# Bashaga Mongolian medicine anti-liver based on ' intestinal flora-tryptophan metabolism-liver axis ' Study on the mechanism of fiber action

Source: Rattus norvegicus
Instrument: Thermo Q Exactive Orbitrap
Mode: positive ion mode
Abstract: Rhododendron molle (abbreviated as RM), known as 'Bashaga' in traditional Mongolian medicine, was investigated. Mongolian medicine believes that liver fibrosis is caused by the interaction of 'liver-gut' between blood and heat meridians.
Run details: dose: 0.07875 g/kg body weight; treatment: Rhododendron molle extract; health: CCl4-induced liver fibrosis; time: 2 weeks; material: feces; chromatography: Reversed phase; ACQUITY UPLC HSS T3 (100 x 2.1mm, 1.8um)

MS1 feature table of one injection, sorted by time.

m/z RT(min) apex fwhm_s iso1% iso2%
504.240 4.65 7.8e5 15 - -
429.261 4.65 7.6e5 11 - -
395.241 4.65 7.5e5 28 - -
484.363 4.65 7.4e5 11 - -
306.178 4.65 7.4e5 11 - -
233.154 4.65 6.8e5 11 - -
259.169 4.65 6.6e5 9 - -
485.289 4.65 6.6e5 37 - -
187.148 4.65 6.1e5 28 - -
276.659 4.65 6.1e5 11 - -
433.331 4.65 6.0e5 45 - -
255.127 4.65 5.7e5 11 - -
427.246 4.65 5.5e5 11 - -
499.304 4.65 5.5e5 21 - -
329.175 4.65 5.3e5 8 - -
301.216 4.65 5.3e5 65 - -
238.135 4.65 5.3e5 15 - -
427.353 4.65 5.3e5 13 - -
271.205 4.65 5.3e5 11 - -
503.299 4.65 5.0e5 19 - -
501.283 4.65 4.6e5 15 - -
111.044 4.65 4.2e5 8 - -
231.138 4.65 3.8e5 19 - -
515.299 4.65 3.7e5 34 - -
265.652 4.65 3.7e5 9 - -
379.247 4.65 3.6e5 39 - -
257.190 4.65 3.3e5 13 - -
455.279 4.65 3.3e5 48 - -
273.221 4.65 2.9e5 37 - -
107.086 4.65 2.8e5 17 - -
502.323 4.65 2.8e5 21 - -
459.273 4.65 2.6e5 45 - -
318.300 4.69 2.0e6 9 - -
403.353 4.69 1.4e6 9 - -
230.248 4.69 9.8e5 6 - -
105.070 4.69 2.2e5 37 - -
411.326 4.73 1.6e6 15 28 -
114.092 4.73 1.5e6 78 - -
250.112 4.73 1.3e6 9 - -
440.324 4.73 9.2e5 17 - -
